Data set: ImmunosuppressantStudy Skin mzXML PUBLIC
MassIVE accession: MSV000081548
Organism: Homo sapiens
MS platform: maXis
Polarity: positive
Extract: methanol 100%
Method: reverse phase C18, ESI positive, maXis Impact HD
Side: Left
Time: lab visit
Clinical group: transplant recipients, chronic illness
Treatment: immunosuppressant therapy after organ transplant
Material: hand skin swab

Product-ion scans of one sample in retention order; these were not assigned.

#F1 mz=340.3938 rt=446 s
340.3933 <100>
109.1012 <6>
136.1254 <5>
163.1171 <4>
298.3522 <4>
121.1018 <4>
100.1262 <4>
161.1367 <4>
296.1650 <4>
153.1343 <3>
338.3742 <3>

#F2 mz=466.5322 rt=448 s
466.5326 <100>
214.2523 <7>
173.1326 <5>
207.1712 <4>
328.3181 <4>
296.3330 <4>
368.3531 <4>
128.1055 <4>
239.1486 <4>
369.2287 <3>
95.0816 <3>
351.3040 <3>
135.1164 <3>
109.0693 <3>
411.3295 <3>
107.0831 <3>
147.1113 <3>
189.1645 <3>
450.3786 <3>
119.0895 <3>
133.1054 <3>
166.9311 <3>
203.1834 <3>
242.2661 <3>
81.0666 <3>
125.0629 <3>
368.2859 <3>
109.1005 <3>

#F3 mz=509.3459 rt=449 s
509.3440 <100>
313.2717 <33>
314.2772 <25>
197.0769 <25>
203.1778 <21>
133.1027 <20>
95.0867 <19>
109.1016 <17>
175.1125 <17>
507.3296 <15>
507.3650 <15>
157.1049 <15>
239.1827 <14>
107.0877 <14>
179.0979 <14>
435.3307 <13>
187.1427 <13>
189.1601 <13>
149.1320 <13>
185.1327 <13>
201.1618 <13>
191.1095 <12>
151.1175 <11>
167.0714 <11>
224.2132 <11>
147.1133 <11>
211.1284 <11>
267.1508 <11>

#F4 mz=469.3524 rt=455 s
466.5349 <100>
467.5380 <69>
214.2540 <18>
298.3445 <15>
368.3479 <7>
189.1644 <6>
121.1029 <5>
133.1055 <5>
189.1216 <5>
83.0829 <5>
109.1077 <5>
165.1326 <5>
196.1267 <5>
129.0880 <5>
94.0422 <4>
95.0470 <4>
132.0919 <4>
268.0858 <4>
77.0371 <4>
157.0875 <4>
166.1706 <4>
175.1006 <4>
313.2693 <4>
123.0755 <4>
137.0564 <4>
213.1618 <4>
275.2775 <4>
322.1752 <4>

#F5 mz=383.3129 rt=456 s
383.3127 <100>
214.2502 <4>
381.4192 <4>
123.0799 <3>
235.1328 <3>
196.0569 <3>
109.1002 <3>
105.0699 <3>
123.0379 <3>
273.2590 <3>
380.4308 <2>
159.1171 <2>
270.3134 <2>
111.0773 <2>
149.0584 <2>
151.1493 <2>
109.0736 <2>
111.0438 <2>
214.2199 <2>
95.0829 <2>
368.3850 <2>
93.0677 <2>

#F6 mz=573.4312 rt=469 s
573.4326 <100>
571.4006 <5>
221.1358 <5>
571.3513 <4>
261.1537 <4>
167.0679 <4>
83.0857 <4>
281.2304 <4>
570.5158 <4>
163.1107 <4>
147.1174 <3>
135.0847 <3>
234.1191 <3>
125.0609 <3>
121.0624 <3>
398.4129 <3>
179.1068 <3>
227.1320 <3>
450.2274 <3>
553.2816 <3>
163.0714 <3>
167.0396 <3>
181.1227 <3>
193.1569 <3>
333.1682 <3>
362.2429 <3>
183.1437 <3>
197.1014 <3>

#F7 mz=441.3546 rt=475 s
441.3537 <100>
438.5027 <60>
439.5052 <43>
121.0997 <10>
139.1086 <8>
298.3511 <8>
161.1317 <7>
214.2537 <7>
147.1159 <6>
111.0479 <6>
81.0739 <6>
236.1435 <6>
204.1955 <5>
273.2657 <5>
157.1224 <5>
192.1782 <5>
292.3180 <5>
438.3615 <5>
223.0905 <5>
439.3309 <5>
72.0684 <5>
150.1009 <5>
175.1541 <5>
333.0204 <5>
372.4446 <5>
399.2318 <5>
439.1825 <5>
137.1380 <5>

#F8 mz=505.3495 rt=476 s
505.3499 <100>
223.1294 <6>
249.1104 <4>
503.3409 <2>
447.3457 <2>
163.0757 <2>
219.0931 <1>
123.0755 <1>
250.1129 <1>
219.1786 <1>
207.0998 <1>
224.1295 <1>
271.1334 <1>
503.2773 <1>
501.8432 <1>
231.1073 <1>
90.0454 <1>
169.1074 <1>
211.1315 <1>
247.0978 <1>
327.0548 <1>
382.1886 <1>
431.3510 <1>
109.0632 <1>
135.0804 <1>
223.1828 <1>
237.2189 <1>
375.2902 <1>

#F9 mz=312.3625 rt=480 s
312.3627 <100>
88.0759 <5>
270.2808 <4>
88.0907 <3>
157.1001 <3>
225.2165 <3>
165.1250 <3>
85.0632 <3>
310.3860 <3>
271.2812 <2>
185.0893 <2>
197.1406 <2>
202.1292 <2>
161.0961 <2>

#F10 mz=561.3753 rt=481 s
561.3757 <100>
263.1608 <18>
249.1117 <13>
282.2795 <12>
310.3101 <8>
261.1446 <8>
264.1665 <7>
310.2694 <7>
559.3780 <7>
233.1118 <6>
327.3382 <6>
307.1887 <6>
305.1371 <5>
137.0984 <4>
221.1196 <4>
314.2938 <4>
313.2731 <3>
82.0740 <3>
122.1042 <3>
267.1446 <3>
545.3564 <3>
261.8235 <3>
81.0650 <3>
156.0784 <3>
291.1534 <3>
517.3389 <3>
139.8425 <3>
149.0610 <3>

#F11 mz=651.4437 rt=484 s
651.4444 <100>
649.4261 <50>
395.2047 <20>
211.0954 <15>
491.3285 <12>
461.3297 <11>
151.1107 <10>
175.0924 <10>
393.1926 <10>
184.0736 <10>
267.1566 <9>
135.0795 <9>
201.0885 <9>
125.0920 <8>
133.0836 <8>
491.3744 <8>
648.4626 <8>
311.2897 <8>
247.1729 <8>
503.3700 <8>
125.0579 <8>
255.2343 <7>
337.1595 <7>
338.1564 <7>
136.0766 <7>
191.1113 <7>
605.4286 <7>
232.1334 <7>

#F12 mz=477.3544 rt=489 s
477.3560 <100>
161.1302 <5>
153.0491 <5>
214.2564 <4>
417.3606 <4>
308.1129 <4>
187.0694 <4>
194.1349 <4>
304.0714 <4>
133.1032 <4>
169.0841 <4>
119.0896 <4>
123.1175 <4>
157.1024 <4>
231.2059 <4>
329.1541 <4>
345.3171 <4>
475.5199 <4>
221.1161 <3>
459.3602 <3>
475.2926 <3>

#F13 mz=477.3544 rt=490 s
477.3544 <100>
475.3356 <15>
298.3495 <12>
133.1009 <10>
173.0037 <10>
97.0672 <8>
159.1182 <8>
301.2997 <8>
177.0504 <8>
219.1030 <8>
193.0833 <7>
119.0845 <7>
191.1095 <7>
475.5069 <6>
221.1095 <5>

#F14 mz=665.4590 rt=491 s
665.4579 <100>
477.3535 <17>
663.4791 <16>
409.2201 <15>
211.0932 <12>
495.2668 <10>
184.0743 <10>
505.3485 <9>
455.3727 <4>
227.1265 <4>
551.3276 <4>
483.3782 <4>
410.2253 <3>
97.1001 <3>
439.2003 <3>
456.3730 <3>
387.2328 <3>
189.1157 <3>
496.2709 <2>
478.3593 <2>
484.3758 <2>
607.3867 <2>
87.0428 <2>
212.0965 <2>
506.3539 <2>
171.0987 <2>
93.0656 <2>
183.0992 <2>

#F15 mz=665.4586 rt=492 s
665.4595 <100>
663.4657 <47>
184.0719 <41>
495.2651 <22>
409.2196 <18>
211.0950 <12>
551.3277 <11>
407.2332 <11>
439.1996 <10>
505.3461 <10>
227.1292 <10>
496.2680 <9>
125.0946 <9>
662.4575 <9>
608.3903 <8>
455.3730 <8>
312.2951 <7>
209.0780 <6>
184.8914 <6>
477.3537 <6>
507.3625 <6>
552.3262 <6>
483.3873 <5>
335.1755 <5>
607.3960 <5>
189.1136 <5>
159.1187 <5>
245.1380 <4>

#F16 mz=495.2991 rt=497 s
495.2979 <100>
270.3169 <24>
242.2830 <22>
298.3466 <20>
492.5462 <11>
493.3578 <9>
268.2978 <7>
296.3357 <7>
143.0849 <7>
207.1256 <7>
203.1467 <7>
235.1359 <7>
492.3708 <7>
493.5471 <7>
271.3235 <6>
193.0941 <6>
271.0219 <6>
450.2735 <6>
125.0978 <6>
209.1107 <6>
226.9500 <6>
477.3325 <6>
120.0761 <5>
161.1342 <5>
179.1073 <5>
201.1873 <5>
424.3361 <5>
434.3340 <5>

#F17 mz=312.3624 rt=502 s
312.3618 <100>
162.0963 <6>
109.0986 <5>
107.0853 <4>
149.1047 <3>

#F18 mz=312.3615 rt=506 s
312.3623 <100>
302.9232 <5>
109.1069 <4>
161.1014 <4>
174.1057 <4>
99.0452 <4>
293.2620 <4>
271.3171 <4>

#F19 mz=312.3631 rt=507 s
312.3619 <100>
135.0425 <5>
93.0717 <5>
149.0414 <4>
310.3493 <4>

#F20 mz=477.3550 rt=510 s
477.3537 <100>
161.0954 <50>
298.3469 <49>
162.0988 <42>
242.2875 <35>
270.3177 <34>
111.0441 <32>
155.0698 <28>
228.2360 <27>
256.2998 <27>
438.3387 <27>
119.0875 <25>
192.1893 <25>
97.0987 <24>
171.1074 <24>
475.2910 <24>
168.0654 <24>
217.0846 <24>
363.1795 <24>
123.0447 <23>
151.0417 <23>
163.1553 <23>
242.1270 <23>
417.2977 <23>
435.3205 <23>
458.2617 <23>
109.1007 <22>
228.2661 <22>

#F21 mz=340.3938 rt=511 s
340.3938 <100>
88.0740 <2>
338.2096 <1>
109.0612 <1>
338.7104 <1>

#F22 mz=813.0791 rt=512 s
175.1323 <100>
233.1766 <57>
227.1317 <51>
811.5634 <49>
291.2177 <39>
117.0918 <37>
563.3744 <34>
389.2506 <32>
189.1101 <31>
501.2776 <30>
621.4162 <30>
255.1579 <29>
171.1082 <29>
737.4898 <25>
447.2935 <24>
505.3372 <23>
679.4720 <22>
513.3184 <22>
484.3515 <21>
390.2496 <21>
131.0846 <20>
573.4114 <20>
244.1734 <20>
371.2328 <20>
809.5740 <20>
267.1576 <19>
331.2101 <19>
517.3466 <19>

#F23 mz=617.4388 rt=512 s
617.4356 <100>
333.1664 <72>
615.6008 <50>
307.3105 <48>
614.5996 <48>
361.2019 <36>
615.4213 <36>
309.3246 <32>
308.3077 <29>
289.1738 <21>
359.1836 <18>
319.1870 <17>
335.3409 <16>
335.1799 <15>
363.2103 <15>
615.5158 <14>
334.1699 <13>
393.3499 <13>
236.1335 <12>
171.1186 <11>
282.2909 <10>
302.2166 <9>
362.2037 <9>
507.3008 <9>
241.1922 <9>
477.9962 <9>
253.1195 <9>
333.9553 <9>

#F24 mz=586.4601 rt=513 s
293.1745 <100>
275.1626 <75>
167.1063 <72>
411.3629 <68>
427.3560 <61>
317.1693 <54>
205.1186 <46>
195.1372 <44>
175.0966 <42>
149.0954 <41>
412.3640 <41>
139.1103 <37>
583.6299 <36>
153.0884 <35>
195.1038 <33>
196.1060 <32>
211.1157 <32>
281.2938 <31>
295.2229 <31>
235.1307 <29>
489.3904 <28>
107.0450 <27>
95.0841 <26>
151.1081 <26>
150.0996 <25>
135.1190 <24>
181.0546 <24>
265.1855 <24>

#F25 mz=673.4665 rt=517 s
673.4639 <100>
417.2230 <23>
317.1744 <10>
347.2177 <10>
671.4570 <10>
415.2137 <9>
418.2309 <8>
411.3689 <7>
419.2413 <5>
179.1040 <5>
515.3653 <5>
313.2686 <5>
125.0955 <5>
361.2390 <5>
475.3388 <5>
349.2338 <5>
377.2325 <5>
171.0954 <4>
227.1254 <4>
374.2352 <4>
281.2412 <4>
523.3643 <4>
177.0929 <4>
193.1273 <4>
318.1773 <4>
483.3562 <4>
153.0867 <4>
317.1403 <4>

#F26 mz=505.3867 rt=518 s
505.3858 <100>
503.3713 <15>
503.2910 <11>
298.3516 <10>
299.3499 <10>
95.0860 <7>
210.1229 <7>
83.0693 <7>
129.0677 <7>
173.1191 <7>
285.1748 <7>
205.0815 <7>
284.3279 <7>
121.0646 <6>
342.1568 <6>
461.9266 <6>
193.0875 <6>
251.1310 <6>
233.1163 <6>
256.3026 <6>
184.8901 <5>
221.1173 <5>

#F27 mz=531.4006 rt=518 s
275.1621 <100>
531.4025 <27>
276.1649 <17>
193.1178 <14>
175.1145 <11>
261.1472 <10>
194.1230 <8>
123.0800 <8>
135.0842 <7>
149.0901 <7>
528.4333 <7>
124.0875 <7>
201.9735 <6>
427.2498 <6>
95.0860 <6>
189.1426 <6>
221.0756 <6>
229.1063 <6>
119.0875 <6>
144.0968 <6>
219.1404 <6>
100.0287 <6>
113.0527 <6>
117.0750 <6>
149.0731 <6>
257.2646 <6>
128.0967 <5>
157.1125 <5>

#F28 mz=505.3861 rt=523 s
505.3882 <100>
503.2847 <12>
298.3477 <5>
245.0894 <5>
181.0906 <5>
265.1500 <3>
145.0979 <3>
227.1394 <3>
256.3026 <3>
457.2780 <3>
503.4139 <3>
239.1955 <3>
503.3651 <3>
95.0861 <3>
249.1559 <3>
312.2942 <3>
195.0965 <3>
221.1084 <3>
270.3199 <2>
161.1004 <2>
399.2404 <2>
458.2754 <2>
503.3220 <2>
485.3683 <2>

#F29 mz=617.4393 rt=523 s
617.4386 <100>
333.1685 <36>
615.4227 <20>
614.5964 <12>
615.5975 <7>
361.1992 <7>
334.1690 <7>
282.2830 <6>
317.1732 <5>
335.3404 <5>
308.3114 <5>
261.1443 <5>
477.9859 <4>
307.3082 <4>
335.1779 <4>
363.2181 <4>
309.3262 <4>
331.1494 <3>
332.1591 <3>
345.2055 <3>
109.1029 <3>
165.1686 <3>
101.0718 <3>
263.1265 <3>
177.1620 <3>
362.2053 <3>
359.2205 <2>
349.9626 <2>

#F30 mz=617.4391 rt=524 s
617.4395 <100>
333.1679 <24>
307.3112 <11>
614.5956 <11>
615.6013 <9>
309.3282 <7>
615.4254 <7>
331.1546 <6>
308.2982 <5>
363.2151 <5>
309.2953 <5>
332.1577 <4>
335.3397 <4>
261.1508 <4>
333.2051 <4>
135.1152 <4>
361.2426 <4>
361.1991 <3>
310.2986 <3>
251.1213 <3>
334.1686 <3>
223.1355 <3>
305.1754 <3>
181.0853 <3>
475.9973 <3>
227.1211 <3>
347.2204 <3>
233.1149 <3>

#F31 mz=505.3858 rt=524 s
505.3878 <100>
503.2825 <13>
256.3046 <11>
502.9554 <8>
109.1031 <6>
101.0592 <6>
119.0485 <6>
166.0554 <6>
181.1255 <6>
223.1236 <6>
159.1084 <6>
177.1276 <5>
239.2294 <5>
363.3280 <5>
502.3772 <5>
268.1450 <5>
270.3204 <5>
503.3954 <5>
457.2821 <5>
357.1882 <4>

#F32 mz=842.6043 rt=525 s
227.2009 <100>
228.2031 <18>
840.6420 <8>
447.2963 <4>
271.2268 <4>
229.2066 <4>
227.1296 <3>
175.1346 <3>

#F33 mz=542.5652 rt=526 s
542.5659 <100>
261.1459 <75>
262.1487 <10>
151.0757 <6>
109.0636 <6>
539.5948 <5>
163.1117 <5>
290.2886 <4>
540.5970 <4>
181.1219 <3>
221.1577 <3>
289.1840 <3>
298.3478 <3>
151.1129 <2>
179.1447 <2>
540.5546 <2>
145.1017 <2>
291.2888 <2>

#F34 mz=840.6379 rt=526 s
227.2013 <100>
228.2094 <13>
157.1172 <11>
838.5601 <10>
189.1131 <9>
483.2863 <8>
137.0939 <8>
585.3382 <8>
215.1394 <8>
115.0784 <8>
411.3764 <7>
559.2927 <7>
679.4514 <7>
167.0961 <7>
840.6470 <7>
557.3328 <7>
227.1314 <6>
139.0750 <6>
372.2454 <6>
545.4185 <6>
785.5959 <6>
208.1762 <6>
486.2898 <5>
109.0767 <5>
139.1182 <5>
153.0938 <5>
448.3058 <5>
185.1355 <5>

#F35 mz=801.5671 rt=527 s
801.5673 <100>
227.2003 <17>
799.5331 <12>
228.2047 <11>
799.5919 <9>
737.5146 <6>
505.3349 <5>
525.3533 <5>
798.5861 <5>
797.5976 <4>
229.2058 <4>
517.2758 <4>
447.2948 <4>
175.1288 <3>
417.2196 <3>
554.8796 <3>
543.2971 <3>
233.1683 <3>
87.0602 <3>
147.0835 <3>
545.3315 <3>
247.8277 <3>
487.3055 <2>
543.3674 <2>
612.9127 <2>
449.2810 <2>
515.2497 <2>
554.3670 <2>

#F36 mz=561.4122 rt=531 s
561.4129 <100>
559.5190 <8>
279.1568 <8>
275.1278 <6>
559.3926 <5>
249.1095 <4>
267.2692 <3>
298.3482 <2>
277.1453 <2>
312.3263 <2>
276.1312 <2>
233.0782 <2>
305.1730 <2>
303.1958 <2>
559.6610 <1>
211.1432 <1>
269.2513 <1>
319.2368 <1>
149.0999 <1>
181.0851 <1>
101.0736 <1>
125.1255 <1>
194.1268 <1>
312.3679 <1>
92.0445 <1>
122.1032 <1>
195.0963 <1>
290.2823 <1>

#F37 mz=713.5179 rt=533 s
713.5169 <100>
228.2031 <6>
415.2797 <6>
227.2021 <5>
711.5402 <5>
431.2798 <4>
403.2483 <4>
429.2544 <4>
711.3827 <3>
239.2415 <3>
411.3683 <3>
317.1709 <3>
431.1939 <3>
385.2355 <3>
417.3410 <3>
401.2274 <3>
481.3835 <3>
227.1261 <3>
343.1793 <3>
459.2757 <3>
139.0954 <2>
607.4277 <2>
645.4421 <2>
376.2196 <2>
433.2975 <2>
561.4143 <2>
430.2623 <2>
710.4808 <2>

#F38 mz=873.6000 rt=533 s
873.6039 <100>
505.3330 <15>
175.1336 <14>
621.4209 <13>
447.2929 <11>
563.3724 <10>
871.6185 <9>
679.4586 <9>
738.5031 <8>
737.4973 <7>
117.0930 <7>
233.1734 <7>
157.1219 <6>
87.0454 <6>
389.2560 <6>
622.4159 <6>
796.5527 <5>
795.5361 <5>
115.0750 <5>
564.3830 <5>
186.1230 <5>
853.5704 <5>
561.3665 <4>
617.4402 <4>
255.1500 <4>
337.1290 <4>
736.5014 <4>
429.2809 <4>

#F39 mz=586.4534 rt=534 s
411.3613 <100>
412.3658 <41>
329.2089 <19>
303.1578 <16>
107.0858 <14>
563.3745 <13>
301.1406 <11>
447.2854 <10>
319.1916 <9>
397.3404 <8>
317.1774 <8>
305.1738 <8>
209.0819 <8>
281.2904 <7>
330.2145 <7>
131.0868 <7>
153.0903 <7>
331.1969 <7>
586.4470 <6>
177.1608 <6>
389.2516 <6>
109.0975 <6>
393.3472 <6>
413.3692 <6>
465.3868 <6>
564.3867 <6>
108.0983 <6>
81.0685 <5>

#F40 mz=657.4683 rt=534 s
401.2289 <100>
657.4658 <56>
402.2373 <21>
411.3638 <8>
655.4734 <6>
345.2439 <6>
399.2169 <5>
403.2397 <5>
373.1969 <4>
308.2982 <4>
405.2213 <4>
400.2166 <3>
343.2257 <3>

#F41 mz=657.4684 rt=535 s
401.2290 <100>
657.4694 <46>
402.2314 <40>
411.3617 <15>
403.2312 <7>
345.2401 <7>
399.2172 <6>
655.4567 <5>
308.2910 <4>
655.5977 <4>

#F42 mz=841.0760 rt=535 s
87.0434 <100>
839.5602 <45>
203.1295 <44>
117.0891 <40>
99.0788 <33>
533.3274 <33>
823.5473 <33>
157.1222 <30>
145.0846 <29>
599.4456 <26>
649.4227 <26>
837.5704 <26>
147.1220 <26>
261.1744 <26>
838.5737 <25>
155.1044 <24>
341.1859 <24>
417.2462 <24>
650.4190 <23>
707.4610 <22>
587.3536 <21>
429.2686 <21>
475.2861 <21>
583.3002 <20>
458.2825 <19>
527.3384 <19>
685.5107 <19>
499.3076 <19>

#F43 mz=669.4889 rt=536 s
669.4894 <100>
317.1743 <19>
309.2782 <13>
667.4926 <11>
667.5469 <10>
195.1082 <9>
666.6206 <8>
135.1141 <7>
125.0998 <7>
165.0915 <7>
217.1195 <7>
284.2643 <6>
667.4015 <6>
211.1487 <6>
283.2655 <6>
184.1609 <6>
415.2846 <6>
318.1698 <5>
361.2419 <5>
200.1491 <5>
177.1617 <5>
310.2790 <5>
398.8775 <5>
131.0867 <5>
137.1355 <5>
214.1426 <5>
401.2298 <5>
532.4027 <5>

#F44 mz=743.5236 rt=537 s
741.5245 <100>
233.1776 <70>
743.5247 <69>
438.2878 <69>
389.2517 <61>
117.0901 <61>
563.3712 <60>
679.4599 <59>
447.2928 <52>
485.2849 <52>
621.4204 <52>
175.1340 <47>
467.3094 <44>
331.2065 <44>
505.3333 <42>
737.4988 <41>
554.3710 <36>
262.2531 <34>
525.3547 <34>
496.3302 <33>
115.0755 <31>
699.4808 <27>
380.2349 <26>
564.3766 <26>
506.3391 <26>
157.1219 <25>
544.5050 <25>
583.3853 <25>

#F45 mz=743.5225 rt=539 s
737.5052 <100>
679.4539 <92>
743.5280 <84>
485.2876 <80>
389.2520 <78>
447.2932 <76>
621.4154 <74>
467.3093 <68>
741.5280 <68>
438.2890 <62>
496.3305 <59>
117.0909 <56>
409.2636 <52>
505.3359 <51>
331.2102 <48>
291.2158 <47>
401.2294 <46>
525.3472 <46>
680.4650 <45>
233.1743 <41>
380.7529 <40>
496.8289 <39>
255.1587 <38>
487.2997 <37>
186.1234 <37>
115.0761 <36>
467.8100 <36>
485.3450 <35>

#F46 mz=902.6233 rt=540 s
902.6210 <100>
505.3355 <13>
795.5404 <13>
175.1336 <13>
679.4617 <12>
621.4187 <12>
899.6487 <10>
563.3763 <9>
622.4274 <9>
389.2500 <8>
117.0913 <8>
737.4980 <8>
900.6077 <8>
447.2892 <8>
506.3403 <7>
899.6032 <7>
331.2131 <6>
233.1766 <6>
429.2772 <6>
899.6692 <5>
313.2003 <5>
853.5843 <5>
99.0788 <5>
601.4527 <5>
561.3524 <5>
564.3817 <5>
719.4982 <5>
735.5238 <4>

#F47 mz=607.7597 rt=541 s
605.4368 <100>
438.2860 <58>
389.2453 <56>
505.3330 <54>
447.2942 <50>
467.3142 <48>
351.2257 <45>
331.2087 <41>
255.1542 <35>
283.2656 <33>
390.2567 <33>
448.2949 <31>
159.1138 <30>
371.2354 <29>
307.1893 <29>
283.1704 <28>
545.3620 <27>
563.3722 <25>
233.1766 <24>
565.3826 <24>
319.1808 <24>
175.1340 <23>
233.1144 <23>
176.1355 <21>
408.2629 <21>

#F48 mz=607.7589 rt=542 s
605.4402 <100>
447.2901 <89>
563.3762 <85>
389.2535 <81>
313.1986 <80>
175.1336 <59>
505.3327 <51>
439.2995 <46>
307.1934 <44>
554.8661 <39>
167.1059 <37>
604.4127 <37>
604.4603 <36>
438.7933 <35>
409.2698 <34>
117.0918 <32>
545.3623 <32>
97.0615 <31>
438.2837 <30>
371.2395 <30>
380.2471 <28>
429.7729 <28>
151.0784 <26>
183.0979 <26>
260.2326 <26>
487.3229 <26>
186.1203 <25>

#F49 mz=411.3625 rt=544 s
411.3596 <100>
298.3480 <45>
158.1905 <32>
107.0475 <30>
409.1867 <30>
409.4537 <30>
107.0841 <25>
124.1161 <24>
175.1161 <21>
243.2934 <21>
81.0667 <19>
132.0782 <19>
212.2353 <19>
108.0887 <19>
211.1285 <19>
121.1061 <18>
145.1001 <17>
187.0041 <17>
216.1436 <17>
357.2567 <17>
159.1946 <17>
175.0792 <17>
95.0830 <16>
183.0627 <16>
187.1130 <16>
299.3539 <16>
173.1281 <15>
242.2858 <14>

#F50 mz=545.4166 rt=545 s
233.1149 <100>
542.5640 <59>
543.5669 <45>
545.4160 <37>
263.1615 <25>
298.3450 <17>
261.1461 <12>
234.1183 <11>
251.1256 <7>
105.0689 <6>
290.2840 <5>
133.0987 <5>
299.3560 <4>
109.0986 <3>
264.1632 <3>
291.1938 <3>
291.2986 <3>
294.3133 <3>

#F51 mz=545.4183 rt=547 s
542.5661 <100>
543.5671 <96>
233.1151 <86>
263.1623 <26>
545.4207 <21>
298.3464 <19>
264.1649 <9>
235.1342 <9>
97.1008 <8>
151.1154 <8>
234.1179 <8>
299.3578 <7>
133.0998 <6>
261.1459 <6>
294.3137 <6>
290.2823 <6>
485.3595 <5>
106.0748 <4>
109.1000 <4>
265.1728 <4>
280.7000 <4>
530.4071 <4>
303.9552 <4>
379.1432 <4>
191.0236 <4>
250.8785 <4>
543.6907 <4>
109.1363 <4>
